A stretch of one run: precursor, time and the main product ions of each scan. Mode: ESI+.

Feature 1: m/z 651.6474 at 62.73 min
Peak m/z	Relative
140.9773	81
171.0464	194
181.1326	100
185.1183	75
195.0694	169
311.3021	142
341.3413	426
342.3124	717
370.3809	99
593.7974	116
594.6752	458
607.4620	74
622.6105	175
634.8684	999

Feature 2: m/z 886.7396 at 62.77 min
Peak m/z	Relative
99.0229	40
252.2670	123
264.2677	999
278.2716	43
282.2770	90
309.3820	45
329.3544	54
433.7352	41
485.8049	43
618.6125	126
630.6188	438
632.6270	84
648.6351	125
673.5824	39

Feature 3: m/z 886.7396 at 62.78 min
Peak m/z	Relative
648.7412	108
666.6940	62
810.6980	999
811.8414	25
827.4685	11
828.6807	149
850.7650	115
851.9147	41

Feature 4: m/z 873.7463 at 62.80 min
Peak m/z	Relative
98.9838	16
124.9995	79
184.0728	999
185.0764	281
186.0771	168
187.0807	20

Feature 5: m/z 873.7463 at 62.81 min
Peak m/z	Relative
184.0385	174
185.1566	154
186.0873	24
430.3017	75
451.3846	22
466.3812	33
467.4715	31
506.4355	21
507.3632	31
608.2677	27
801.8970	68
828.7997	27
855.8871	53
873.7537	999

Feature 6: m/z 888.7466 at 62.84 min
Peak m/z	Relative
379.3480	149
419.1600	236
480.1436	373
523.5990	170
622.4651	258
657.7838	159
765.4503	176
774.8929	145
812.8317	408
828.7628	192
850.7191	379
851.7410	999
852.7124	578
870.7927	257

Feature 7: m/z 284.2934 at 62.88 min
Peak m/z	Relative
94.0922	151
99.0068	48
116.1432	158
133.0378	67
212.9996	314
214.2557	95
217.2009	215
222.9218	57
229.1797	162
242.0915	136
266.2576	201
267.2385	999
284.2910	973

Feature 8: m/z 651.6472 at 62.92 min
Peak m/z	Relative
169.0517	22
201.1105	32
222.2502	23
223.2083	23
251.3018	21
266.2353	56
341.3157	180
367.2276	39
385.4155	46
429.5198	31
489.3596	35
621.6871	166
631.8575	38
633.7111	999

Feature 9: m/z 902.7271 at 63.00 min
Peak m/z	Relative
93.9412	157
184.0730	999
203.1206	156
205.9359	174
237.0081	177
237.9338	177
341.2753	144
341.2979	142
514.7468	202
752.7078	206
815.4355	258
832.0977	231
846.3994	231

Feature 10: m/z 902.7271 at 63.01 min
Peak m/z	Relative
340.1677	236
378.0373	301
545.3911	423
593.4154	304
673.4385	298
804.6829	261
815.5751	454
846.4854	834
847.4521	556
857.3550	429
880.6285	356
883.9629	493
884.9058	999
892.8635	253

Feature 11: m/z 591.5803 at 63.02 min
Peak m/z	Relative
282.3236	149
308.3641	117
309.0795	999
310.3159	138
325.3383	206
403.4575	104
418.4731	107
480.4683	198
519.5158	247
535.2632	153
547.4213	141
561.4183	105
573.4728	212
574.6055	248

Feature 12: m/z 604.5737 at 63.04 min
Peak m/z	Relative
247.1962	330
265.2903	999
266.2227	465
293.3361	125
321.3970	177
322.3276	202
379.3225	138
504.4465	107
512.5898	118
518.6295	118
530.7048	297
531.7260	117
549.5195	167
586.6361	195

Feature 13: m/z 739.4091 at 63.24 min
Peak m/z	Relative
199.2249	61
200.7946	36
237.2790	50
305.3809	82
343.2657	239
451.5486	437
458.4435	108
474.1243	123
555.4391	55
558.9393	73
559.9386	63
708.2261	132
721.7203	999
722.6029	82

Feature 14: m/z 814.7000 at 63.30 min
Peak m/z	Relative
120.9665	144
139.9597	51
164.0079	72
184.0727	999
207.9973	161
351.1690	55
512.9771	57
560.3515	52
572.9801	52
578.2669	62
651.5245	104
663.5659	51
673.5119	278
814.6967	111

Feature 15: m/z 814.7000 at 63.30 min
Peak m/z	Relative
184.0524	30
207.9607	15
607.5222	13
629.5769	113
633.8154	35
634.7212	83
652.6947	36
673.6890	170
716.6254	52
727.7223	25
751.8016	13
771.5848	200
796.7151	999
797.7401	45

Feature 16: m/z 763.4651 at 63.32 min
Peak m/z	Relative
184.0162	968
185.1017	105
186.0326	29
322.0265	190
389.4207	392
407.3915	999
408.0212	47
578.5879	19
621.6765	23
622.7432	21
702.9659	16
717.7589	28
744.6232	19
746.3003	434

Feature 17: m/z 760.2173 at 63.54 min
Peak m/z	Relative
149.0444	149
184.0727	999
221.0834	112
281.0503	158
283.0474	70
299.0607	198
300.0613	71
301.0576	103
355.0688	77
357.0663	64
359.0274	96
361.0249	84
415.0348	79
417.0328	106

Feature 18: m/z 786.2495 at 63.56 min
Peak m/z	Relative
184.1224	999
277.1258	347
392.2679	504
454.3153	438
533.6098	367
604.7795	304
645.7299	836
683.7805	395
703.6228	485
727.5802	591
743.8403	366
757.1974	678
767.5800	718
768.7229	739

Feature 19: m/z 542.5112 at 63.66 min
Peak m/z	Relative
177.1255	489
279.0912	277
402.9426	371
411.2564	356
423.2918	905
434.4504	697
487.2514	366
501.6135	841
514.3995	851
522.0299	638
524.8999	587
525.5245	999
536.2029	336
537.4137	389

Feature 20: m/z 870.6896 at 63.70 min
Peak m/z	Relative
183.9772	999
184.8868	15
502.4593	23
590.5540	11
608.4256	24
632.6575	21
790.5815	19
794.6450	125
807.5795	20
810.9233	12
812.7096	80
852.2133	20
852.9192	14

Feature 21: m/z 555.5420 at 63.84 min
Peak m/z	Relative
269.2198	738
313.2893	259
349.3384	373
433.4561	120
437.2572	676
447.4031	550
468.0042	228
483.3466	682
499.4135	648
515.7419	460
519.6685	999
537.6620	341
538.4379	624
539.5108	121

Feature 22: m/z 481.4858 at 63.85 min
Peak m/z	Relative
150.0044	28
156.9880	27
196.1755	21
256.1823	19
261.2316	21
264.9263	19
266.3059	36
387.4345	17
388.7241	24
407.5023	98
408.4692	33
425.4634	126
426.4370	999
427.4235	504

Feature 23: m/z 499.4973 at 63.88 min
Peak m/z	Relative
163.1740	168
167.1888	115
173.1034	170
179.9074	115
384.2386	181
421.1973	66
437.8722	290
446.2815	164
463.4626	67
479.6720	83
481.3470	999

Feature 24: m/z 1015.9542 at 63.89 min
Peak m/z	Relative
389.2902	406
390.3120	258
429.3583	268
629.7023	292
630.6198	951
631.5273	800
707.6754	381
708.6002	289
768.2479	268
857.7479	408
928.7698	340
956.7250	437
969.8798	377
997.9041	999

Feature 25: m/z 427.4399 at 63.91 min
Peak m/z	Relative
215.2025	360
230.2019	422
242.2678	330
258.2394	781
272.2693	549
273.3062	849
286.3237	894
287.2555	861
300.3263	820
301.3441	528
314.3487	999
328.3379	835
342.3816	514
343.3558	629

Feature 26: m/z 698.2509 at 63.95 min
Peak m/z	Relative
149.0445	589
167.0549	139
207.0315	56
209.0110	49
221.0837	999
225.0423	771
227.0214	43
239.0942	474
281.0504	343
295.1023	395
299.0609	418
313.1129	59
355.0689	82
369.1205	137

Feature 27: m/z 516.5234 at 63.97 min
Peak m/z	Relative
103.8619	105
115.0211	449
143.0159	999
144.0192	209
194.9163	96
238.8589	115
343.1084	119
347.2934	110
356.0137	109
516.5172	533

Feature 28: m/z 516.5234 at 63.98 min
Peak m/z	Relative
243.1848	999
305.2122	567
324.1568	472
330.1798	191
405.4520	775
488.7178	311
498.5317	579
499.4881	375

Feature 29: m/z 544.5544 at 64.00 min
Peak m/z	Relative
164.1793	287
278.1847	109
411.1973	193
412.0729	325
416.6689	128
418.2899	112
434.3328	999
447.6507	283
472.6967	277
486.2935	267
488.4752	300
502.7804	279
526.4803	472
527.5909	428

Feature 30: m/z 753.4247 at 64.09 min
Peak m/z	Relative
339.9610	221
361.3448	313
362.2911	12
364.1889	38
365.2380	16
379.3281	999
389.3414	19
392.2774	65
393.2646	25
479.6689	11
694.5884	24
709.6542	14
734.7903	36
736.2374	473

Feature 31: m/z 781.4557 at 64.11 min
Peak m/z	Relative
207.1540	107
392.8394	144
483.2951	247
488.2591	129
552.2023	163
601.6747	999
603.7543	100
619.7728	202
637.6670	223
657.6733	91
673.5001	150
721.3788	203
722.6171	102
763.9204	139

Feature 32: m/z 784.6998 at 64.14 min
Peak m/z	Relative
184.0945	105
297.3079	43
315.1959	228
390.2537	168
395.4332	28
418.4469	34
479.5149	414
601.5625	173
602.7031	29
604.7136	191
721.6808	264
725.5796	999
739.7703	94
766.8615	145

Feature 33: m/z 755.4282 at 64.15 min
Peak m/z	Relative
339.9728	185
340.9585	93
341.9553	150
361.3809	295
362.3780	206
363.3548	213
379.3445	999
380.3558	730
381.3763	745
657.7231	38
695.5155	65
736.8253	86
737.7438	367
738.4352	601

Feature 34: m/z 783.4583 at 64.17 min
Peak m/z	Relative
184.0278	183
551.6898	55
600.4881	65
602.6951	117
603.7167	245
620.7205	87
621.8279	98
650.8537	44
685.9169	42
695.8002	42
702.7344	65
709.3551	62
724.4478	999
740.7731	114

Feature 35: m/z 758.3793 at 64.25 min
Peak m/z	Relative
95.0855	45
109.0992	32
146.9814	46
184.0727	674
366.6959	27
367.3200	439
369.3340	180
392.2868	53
395.3517	54
415.1727	30
506.4049	32
542.2590	31
753.4261	32
758.3807	999

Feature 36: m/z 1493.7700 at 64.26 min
Peak m/z	Relative
91.0540	40
93.0695	46
95.0854	61
119.0858	35
133.1003	39
203.1788	45
256.9577	128
274.9687	999
311.2571	151
337.2726	137
597.4869	168
623.5011	149
1262.9321	38
1298.3309	39

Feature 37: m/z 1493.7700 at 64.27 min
Peak m/z	Relative
337.1982	31
597.5380	265
598.5200	25
623.6339	366
853.6213	58
871.4719	989
872.6281	35
873.5066	15
879.6846	48
895.5746	39
896.8881	87
897.5322	999
898.5432	19
921.5364	33

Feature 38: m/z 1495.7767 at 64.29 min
Peak m/z	Relative
95.0853	54
119.0854	46
203.1798	44
256.9578	140
274.9685	999
275.9715	67
311.2561	105
312.2614	46
337.2730	76
597.4892	51
598.4877	105
623.4979	77
624.5025	113
1298.3792	51

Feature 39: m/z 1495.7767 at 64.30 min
Peak m/z	Relative
597.4868	160
598.4966	192
599.4643	44
623.5165	211
624.5204	239
853.5344	41
854.5042	44
871.4526	741
872.4304	901
873.4191	215
879.4712	39
897.4506	798
898.4612	999
899.4951	234

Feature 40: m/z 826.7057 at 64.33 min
Peak m/z	Relative
367.4254	37
483.3835	47
511.5953	49
525.2759	34
539.5825	59
553.6348	78
621.5560	34
664.7533	78
673.5679	39
728.5903	35
763.7332	201
766.6096	36
767.6473	999
808.8749	210

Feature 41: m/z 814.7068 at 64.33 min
Peak m/z	Relative
95.0858	25
120.9659	133
124.9993	31
164.0078	176
184.0729	999
185.0768	50
207.9975	157
607.5507	36
634.6471	29
651.5336	114
673.5149	399
716.4615	29
771.5011	41
814.7020	65

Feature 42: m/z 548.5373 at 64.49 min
Peak m/z	Relative
184.1525	18
195.2133	23
247.2144	43
264.2759	48
265.1595	81
282.3057	999
284.3234	668
450.4966	29
493.2364	40
512.4872	30
518.6229	44
530.6107	455
531.5184	49
548.5353	559

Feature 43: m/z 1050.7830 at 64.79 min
Peak m/z	Relative
400.2391	103
424.3877	106
463.2473	122
526.3259	407
544.3118	136
631.6426	102
632.6925	146
725.4620	109
746.6094	391
764.6951	999
766.5608	416
867.8589	155
987.9409	200
1033.0194	83

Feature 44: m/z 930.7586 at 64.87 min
Peak m/z	Relative
507.3300	230
519.3713	178
648.6512	287
652.5884	289
689.4624	170
843.1505	351
855.9833	183
868.9725	204
870.7603	311
871.7539	571
898.8252	226
911.9773	539
912.8252	999
913.6586	362

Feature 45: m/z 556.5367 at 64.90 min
Peak m/z	Relative
143.0997	266
167.0421	196
185.1255	125
284.3097	177
291.3198	124
305.1434	164
322.2886	137
359.2669	268
376.4137	124
515.4785	470
520.6335	404
529.4726	246
538.3555	459
539.5114	999

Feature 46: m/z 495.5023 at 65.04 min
Peak m/z	Relative
294.3411	13
402.4924	19
403.4212	51
404.4893	23
405.4001	30
419.3298	15
420.4244	111
421.4000	185
422.4050	21
423.5026	29
439.2722	217
440.4696	589
441.4434	999
442.3610	20

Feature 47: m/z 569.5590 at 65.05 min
Peak m/z	Relative
145.1615	319
289.2269	925
353.0334	298
389.2710	556
477.5047	662
491.5439	420
509.8229	377
512.1287	370
525.7941	289
527.5472	276
533.6865	772
551.6067	999
552.3279	377
553.1831	802

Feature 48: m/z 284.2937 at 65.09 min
Peak m/z	Relative
88.0682	19
123.1416	11
125.1247	10
135.0248	15
140.8710	13
154.0922	15
192.2441	23
210.1313	21
219.2792	10
248.2825	267
265.2009	16
266.3018	323
267.2994	71
284.2924	999

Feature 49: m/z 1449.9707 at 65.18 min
Peak m/z	Relative
574.5612	328
575.6351	384
576.5884	269
600.5765	236
847.6741	273
848.4232	857
849.6169	872
850.5684	553
851.8970	439
873.7535	906
874.7559	895
875.4752	999
876.6316	616
877.5563	616

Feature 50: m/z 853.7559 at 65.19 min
Peak m/z	Relative
429.5114	216
571.5191	264
577.5314	206
579.4529	209
610.4268	231
630.7351	173
691.9351	371
712.7350	350
790.8823	184
798.6587	275
810.8030	999
819.0925	141
835.7971	874
838.5732	132

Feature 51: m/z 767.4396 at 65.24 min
Peak m/z	Relative
154.0161	147
331.2201	197
375.3026	326
393.4048	347
463.3490	488
587.8907	191
588.6306	236
605.5593	303
626.9656	240
640.7643	525
669.5043	744
724.7310	196
749.7644	283
750.4719	999

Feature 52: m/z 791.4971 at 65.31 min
Peak m/z	Relative
264.3032	357
297.1888	52
412.3474	41
467.4725	88
568.4689	58
605.7315	54
612.5828	999
614.6771	398
630.6941	330
639.6155	59
651.6703	197
702.8345	51
720.6429	49
775.4883	113

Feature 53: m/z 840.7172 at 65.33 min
Peak m/z	Relative
409.4785	197
455.4127	224
567.5966	146
581.5234	489
655.5659	999
657.5856	182
678.7367	241
699.7167	149
742.4642	222
753.3690	262
777.7013	743
781.7524	142
822.4792	449
823.4583	183

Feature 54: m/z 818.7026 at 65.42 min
Peak m/z	Relative
396.3195	611
410.3799	332
465.3667	364
505.3080	395
506.4505	335
564.1771	422
567.3318	460
583.3949	310
620.5381	360
720.6366	999
745.4417	634
748.5651	495
758.4347	275
775.2513	340

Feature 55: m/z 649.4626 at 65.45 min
Peak m/z	Relative
347.2018	34
348.2300	78
349.2729	33
363.3185	52
385.2180	50
386.2418	113
387.2634	70
441.3102	330
442.3400	999
443.3274	946
592.5046	142
593.4680	469

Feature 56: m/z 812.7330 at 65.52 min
Peak m/z	Relative
110.0211	46
120.9658	122
184.0729	999
185.0766	135
186.0770	34
207.9974	855
264.2671	32
265.2704	33
423.3845	42
605.5466	215
627.5288	86
714.4555	24
725.5170	23
754.3577	629

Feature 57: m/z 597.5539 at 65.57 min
Peak m/z	Relative
192.0263	24
233.0625	227
237.1648	20
269.1942	49
270.2257	19
311.2176	999
365.2169	40
446.9218	21
457.6996	25
524.4803	25
541.2638	34
555.3902	20
579.5081	26
580.5139	29

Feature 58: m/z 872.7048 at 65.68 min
Peak m/z	Relative
184.1080	999
274.9691	45
571.1179	67
588.8312	100
589.8970	140
590.7523	140
598.4744	841
599.5376	236
600.9641	60
606.7081	55
608.5875	109
826.7495	49
853.9670	128
854.9604	377

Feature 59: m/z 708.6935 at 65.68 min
Peak m/z	Relative
95.0856	21
97.1011	17
106.8494	20
264.2669	28
284.8989	20
294.2208	17
409.3300	48
411.3422	34
439.2022	39
495.2643	686
526.7519	19
551.3275	999
607.3898	574
663.4522	125

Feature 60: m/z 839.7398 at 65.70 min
Peak m/z	Relative
226.2258	74
266.2180	83
391.2754	79
408.7774	172
431.1103	90
456.2766	65
515.3616	71
519.6672	69
654.6803	83
751.7516	61
770.5104	80
821.7175	999
822.9934	276
824.2516	87

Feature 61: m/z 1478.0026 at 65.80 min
Peak m/z	Relative
827.5472	236
850.6584	590
851.4714	370
871.4158	234
872.5356	252
873.4454	343
874.4550	370
875.4768	999
877.8409	369
878.5924	299
879.5677	409
880.5760	234
901.4972	643
902.5701	468

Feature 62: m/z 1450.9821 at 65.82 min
Peak m/z	Relative
415.3227	480
603.5869	370
687.8436	442
804.6897	304
839.3698	419
849.9885	515
851.4583	678
904.3732	443
1164.9993	564
1277.1603	297
1392.0129	636
1394.0012	999
1415.4216	511
1434.7670	423

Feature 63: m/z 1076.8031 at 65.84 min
Peak m/z	Relative
264.2310	999
525.8376	133
674.5924	109
692.3287	171
759.6492	276
764.9512	104
838.8070	660
893.8906	179
1028.1698	351
1033.6489	125
1048.5471	409
1055.6803	522
1059.4758	119

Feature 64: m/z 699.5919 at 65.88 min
Peak m/z	Relative
253.3144	20
269.2896	54
357.2738	472
358.3578	25
375.2686	158
385.3392	42
411.3729	47
413.4581	17
429.2835	999
430.1569	67
447.3850	41
681.6190	498
682.7162	108
683.6650	46

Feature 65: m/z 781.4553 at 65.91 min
Peak m/z	Relative
291.3622	18
293.0624	15
307.3192	14
340.0374	210
389.3958	453
392.4454	16
407.4271	999
408.3139	15
683.5750	35
722.8198	25
740.1737	13
762.9124	34
764.2748	498
765.6276	14

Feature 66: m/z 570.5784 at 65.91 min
Peak m/z	Relative
185.1781	334
199.1975	164
395.4849	138
409.4096	178
410.4122	381
423.3849	319
424.4261	999
461.5456	379
526.6201	93
533.7250	157
535.5739	101
553.5212	321
554.4964	686
570.5801	195

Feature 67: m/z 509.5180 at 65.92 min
Peak m/z	Relative
416.5005	17
417.4669	38
419.5032	22
434.4694	60
435.4974	184
437.5193	27
453.4803	30
454.5019	289
455.5008	999
456.1444	16

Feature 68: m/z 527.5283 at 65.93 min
Peak m/z	Relative
163.2050	246
183.1500	637
233.2623	428
283.1304	290
301.0901	281
341.2756	414
399.0609	448
433.8097	357
436.4804	471
457.2928	962
468.3217	488
470.9549	687
507.6115	416
510.5410	999

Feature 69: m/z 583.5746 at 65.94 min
Peak m/z	Relative
208.8853	273
256.3222	649
280.1649	303
291.2569	209
309.3172	303
341.2545	531
457.4555	549
511.5208	614
526.8791	999
539.8126	477
541.6704	263
547.8618	224
555.7126	507
565.4001	213

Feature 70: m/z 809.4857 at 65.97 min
Peak m/z	Relative
253.0685	251
427.2392	92
467.4321	231
513.7596	205
543.3643	242
622.5052	109
629.6951	388
632.0582	235
646.8265	114
647.5153	324
699.6892	333
749.5942	118
750.4558	444
792.1715	999

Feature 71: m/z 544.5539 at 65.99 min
Peak m/z	Relative
123.9053	95
203.1480	133
248.0080	170
489.0728	87
508.7934	270
524.1678	999
524.8146	97
526.8567	446
527.5638	359

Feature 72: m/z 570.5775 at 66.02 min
Peak m/z	Relative
185.1247	333
199.1337	23
409.4774	65
423.4137	999
424.1566	14
437.5077	52
525.6025	42
552.8265	44
553.5247	182
570.5707	14

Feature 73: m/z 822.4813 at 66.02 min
Peak m/z	Relative
370.8537	449
475.9833	202
530.5221	314
552.7028	209
642.5238	999
654.6088	156
655.4622	494
708.4961	140
724.3418	141
779.8572	244
784.1067	215
790.8005	406
804.7253	526
805.3654	308

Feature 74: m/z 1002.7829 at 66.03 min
Peak m/z	Relative
478.4096	353
504.2032	97
630.7027	105
722.6971	116
759.6045	124
764.5908	999
767.7593	144
941.0308	104
942.7928	186
946.9596	145
949.2568	126
972.0394	177
984.1178	417
985.6669	237

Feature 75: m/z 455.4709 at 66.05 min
Peak m/z	Relative
195.1340	477
243.1839	655
287.2422	683
300.3225	555
315.2390	486
328.4095	636
343.3511	678
356.2935	888
371.3823	847
379.4503	999
383.3359	741
397.3597	546
399.6734	625
437.4069	827

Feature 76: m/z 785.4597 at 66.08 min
Peak m/z	Relative
281.2473	259
391.3379	396
433.3137	284
479.4827	184
533.5735	280
604.7922	175
607.8856	501
630.8600	494
698.0298	311
721.0171	545
726.6299	332
757.9138	334
767.8578	999
768.6780	462

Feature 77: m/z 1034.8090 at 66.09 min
Peak m/z	Relative
339.2767	58
341.2470	154
399.3487	45
501.3781	34
577.5414	54
627.6378	999
628.4709	46
840.4950	43
921.6008	48
933.8792	35
959.9755	42
975.9839	38
998.7495	67
1017.1448	101

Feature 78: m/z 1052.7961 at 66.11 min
Peak m/z	Relative
578.5254	157
732.8427	239
735.2230	433
758.7373	999
768.4589	183
816.9287	187
847.8019	168
973.8000	437
980.7910	930
993.7025	946
1009.7095	336
1017.0549	408
1035.0963	494
1037.2671	260

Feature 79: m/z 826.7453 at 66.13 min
Peak m/z	Relative
448.4314	179
455.5143	337
458.3585	171
467.7341	129
542.6547	130
574.3760	129
645.5569	145
664.7977	299
697.9735	172
721.7170	223
767.7006	147
808.8785	999
809.7803	367
811.0417	121

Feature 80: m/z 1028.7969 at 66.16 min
Peak m/z	Relative
417.1342	183
634.4137	232
878.3428	224
937.0520	188
967.7054	381
968.8939	999
969.7206	423
972.8589	341
984.0775	215
988.0828	382
997.7860	510
1010.1589	337
1011.3837	209
1013.1041	217

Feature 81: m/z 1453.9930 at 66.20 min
Peak m/z	Relative
577.5503	316
602.5392	285
603.5331	284
604.5887	314
850.3531	999
851.4374	845
852.4606	390
876.5541	311
877.5455	841
878.6169	284
879.7067	326
886.4733	267
903.5039	339
1313.0051	390

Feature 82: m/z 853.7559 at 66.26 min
Peak m/z	Relative
218.1167	121
357.2379	108
385.2755	286
457.4158	133
505.3897	158
655.4528	123
757.3051	261
797.6432	146
807.6317	136
811.8049	158
817.9147	141
818.5632	111
836.1226	999
837.0289	208

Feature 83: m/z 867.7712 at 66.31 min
Peak m/z	Relative
321.2123	195
675.9456	244
682.6833	172
683.4712	137
687.0530	526
687.9136	999
689.8560	257
705.0400	148
705.7393	563
726.8081	126
806.6742	174
807.8333	150
808.6583	218
849.7596	413

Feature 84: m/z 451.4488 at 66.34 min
Peak m/z	Relative
111.0638	11
125.1656	14
149.0383	18
181.1314	13
195.1038	11
209.1418	11
237.2494	13
251.1968	13
279.2608	12
359.3441	46
377.4012	142
379.3553	43
397.4120	999
398.2523	14

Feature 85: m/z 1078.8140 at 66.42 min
Peak m/z	Relative
454.3418	205
526.3452	133
611.7109	118
700.0737	66
742.8142	65
748.5750	41
766.9065	127
792.8024	189
1019.1578	101
1022.5026	61
1057.2478	131
1061.0033	126
1070.7434	180
1078.8130	999

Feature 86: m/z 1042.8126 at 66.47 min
Peak m/z	Relative
91.0541	17
93.0699	16
95.0855	13
121.1010	14
307.2994	25
310.3100	175
385.2733	148
392.2919	18
415.2710	19
542.5653	27
560.5760	759
578.5862	45
640.5411	53
658.5524	999

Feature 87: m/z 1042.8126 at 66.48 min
Peak m/z	Relative
385.3148	45
516.5850	32
560.6876	17
578.6687	87
635.6755	86
658.6112	999
659.4523	76
774.7120	17
795.2941	18
918.7797	36
945.6497	29
1006.9923	25
1024.9352	519
1025.9750	63

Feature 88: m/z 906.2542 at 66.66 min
Peak m/z	Relative
149.0445	999
167.0550	214
221.0837	799
225.0422	729
239.0941	391
281.0503	546
285.0087	721
299.0608	597
341.0168	610
344.9755	260
355.0691	577
359.0275	995
400.9840	231
418.9938	138

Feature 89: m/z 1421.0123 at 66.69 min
Peak m/z	Relative
496.8117	218
1001.2936	212
1052.6365	159
1116.2100	253
1271.6901	655
1356.5649	399
1369.6880	999
1403.3997	725

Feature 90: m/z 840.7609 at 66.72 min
Peak m/z	Relative
208.1988	182
343.2983	169
474.4052	163
489.5043	164
507.6071	227
525.6417	154
655.5984	265
688.7567	203
731.2151	275
753.7858	234
783.2087	181
812.9238	132
822.9659	999
823.8762	353

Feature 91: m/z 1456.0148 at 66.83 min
Peak m/z	Relative
576.5698	342
605.6078	484
606.5430	270
850.4111	256
851.5709	501
852.5497	182
853.6260	258
876.6553	216
877.5697	423
878.7562	433
879.5581	999
880.6095	265
881.8257	170
1438.4446	184

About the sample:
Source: Mus musculus
MS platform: LTQ Orbitrap Velos
Material: brain cortex
Method: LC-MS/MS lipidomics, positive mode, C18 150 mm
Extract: MPLEx chloroform/methanol, lipid phase
Strain: C57BL/6J
Treatment: wild-type West Nile virus
Time: 1 days
Study: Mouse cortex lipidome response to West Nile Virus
